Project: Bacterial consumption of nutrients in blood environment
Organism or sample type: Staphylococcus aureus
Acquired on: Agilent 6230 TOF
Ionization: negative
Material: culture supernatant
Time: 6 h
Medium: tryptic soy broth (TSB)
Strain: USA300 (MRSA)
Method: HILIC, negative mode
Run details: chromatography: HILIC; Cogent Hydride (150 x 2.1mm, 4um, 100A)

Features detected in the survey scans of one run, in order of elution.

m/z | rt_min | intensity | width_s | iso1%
678.405 | 6.11 | 5.9e3 | 25 | -
199.068 | 6.12 | 3.2e4 | 17 | -
767.913 | 6.12 | 1.3e4 | 23 | 22
1138.438 | 6.12 | 1.1e4 | 14 | 56
580.866 | 6.12 | 8.9e3 | 69 | -
971.876 | 6.12 | 7.6e3 | 25 | -
746.394 | 6.12 | 7.3e3 | 23 | -
563.951 | 6.12 | 7.3e3 | 23 | -
1107.850 | 6.12 | 6.7e3 | 21 | 37
359.989 | 6.14 | 1.2e4 | 22 | -
267.065 | 6.14 | 7.7e3 | 7 | -
780.386 | 6.14 | 7.3e3 | 26 | -
86.986 | 6.16 | 1.5e4 | 75 | -
699.926 | 6.16 | 1.1e4 | 24 | -
335.046 | 6.16 | 7.3e3 | 19 | -
118.050 | 6.16 | 6.4e3 | 16 | -
136.865 | 6.16 | 5.9e3 | 8 | -
134.045 | 6.17 | 1.7e4 | 25 | -
104.953 | 6.17 | 1.2e4 | 76 | -
582.528 | 6.17 | 9.7e3 | 29 | -
251.099 | 6.17 | 7.5e3 | 71 | -
814.383 | 6.17 | 6.6e3 | 28 | -
328.111 | 6.19 | 2.9e4 | 26 | 21
225.058 | 6.19 | 8.1e3 | 27 | -
427.976 | 6.19 | 6.7e3 | 22 | -
712.400 | 6.19 | 6.5e3 | 25 | -
187.964 | 6.21 | 1.8e4 | 28 | 24
296.141 | 6.21 | 8.0e3 | 24 | -
352.161 | 6.21 | 7.5e3 | 23 | -
182.981 | 6.21 | 6.6e3 | 68 | -
646.855 | 6.22 | 2.2e4 | 71 | 19
714.843 | 6.22 | 1.9e4 | 74 | -
505.331 | 6.22 | 1.6e4 | 197 | 38
464.087 | 6.22 | 8.4e3 | 26 | -
745.482 | 6.22 | 5.8e3 | 34 | -
61.988 | 6.24 | 2.6e4 | 68 | -
510.880 | 6.24 | 2.0e4 | 54 | -
396.099 | 6.24 | 1.9e4 | 26 | -
442.893 | 6.24 | 1.7e4 | 78 | -
65.999 | 6.24 | 1.4e4 | 36 | -
609.556 | 6.24 | 6.2e3 | 30 | -
355.140 | 6.24 | 5.8e3 | 13 | -
532.074 | 6.24 | 5.6e3 | 32 | -
581.525 | 6.26 | 2.1e4 | 31 | -
136.982 | 6.26 | 1.7e4 | 74 | -
345.120 | 6.26 | 9.8e3 | 27 | -
225.014 | 6.26 | 8.7e3 | 21 | -
444.891 | 6.26 | 6.3e3 | 75 | -
413.110 | 6.26 | 6.1e3 | 33 | -
196.025 | 6.26 | 5.8e3 | 39 | -
242.102 | 6.26 | 5.8e3 | 54 | -
578.868 | 6.27 | 2.4e4 | 72 | -
170.943 | 6.27 | 1.6e4 | 76 | -
782.831 | 6.27 | 1.5e4 | 74 | -
459.325 | 6.27 | 1.5e4 | 200 | -
220.073 | 6.27 | 1.2e4 | 31 | -
140.985 | 6.27 | 1.1e4 | 30 | -
716.842 | 6.27 | 7.9e3 | 72 | -
362.202 | 6.27 | 7.2e3 | 19 | -
172.941 | 6.27 | 7.0e3 | 67 | -
102.956 | 6.29 | 3.6e4 | 78 | -
129.974 | 6.29 | 2.0e4 | 70 | -
218.942 | 6.29 | 1.3e4 | 7 | -
57.976 | 6.29 | 1.2e4 | 91 | -
180.052 | 6.29 | 9.8e3 | 32 | -
521.326 | 6.29 | 9.2e3 | 28 | 40
699.476 | 6.29 | 8.9e3 | 87 | -
512.878 | 6.29 | 7.7e3 | 73 | -
918.806 | 6.29 | 7.4e3 | 79 | -
374.905 | 6.31 | 1.6e4 | 76 | -
84.009 | 6.31 | 1.1e4 | 103 | -
312.104 | 6.31 | 1.1e4 | 12 | -
380.092 | 6.31 | 9.9e3 | 7 | -
1021.641 | 6.31 | 7.1e3 | 19 | -
572.115 | 6.31 | 5.6e3 | 19 | -
850.819 | 6.32 | 1.1e4 | 78 | 30
177.066 | 6.32 | 1.1e4 | 82 | -
617.877 | 6.32 | 8.3e3 | 76 | -
376.903 | 6.32 | 7.4e3 | 53 | -
157.015 | 6.32 | 6.8e3 | 5 | -
308.916 | 6.32 | 6.3e3 | 76 | -
460.329 | 6.32 | 5.9e3 | 204 | -
784.830 | 6.32 | 5.7e3 | 80 | -
127.014 | 6.32 | 5.5e3 | 82 | -
197.962 | 6.34 | 8.4e3 | 62 | -
154.035 | 6.34 | 6.5e3 | 78 | -
1066.929 | 6.34 | 5.5e3 | 61 | -
649.512 | 6.36 | 2.8e4 | 67 | 48
248.039 | 6.36 | 1.5e4 | 62 | -
261.128 | 6.37 | 7.1e3 | 10 | -
115.919 | 6.39 | 2.1e4 | 65 | -
572.195 | 6.39 | 1.7e4 | 17 | 34
1065.924 | 6.39 | 1.5e4 | 80 | -
640.183 | 6.41 | 1.0e4 | 16 | -
550.214 | 6.41 | 8.6e3 | 16 | 49
708.171 | 6.41 | 5.7e3 | 17 | -
111.862 | 6.41 | 5.7e3 | 12 | -
583.883 | 6.41 | 5.7e3 | 81 | -
258.144 | 6.42 | 7.8e3 | 10 | -
625.334 | 6.42 | 7.3e3 | 19 | 52
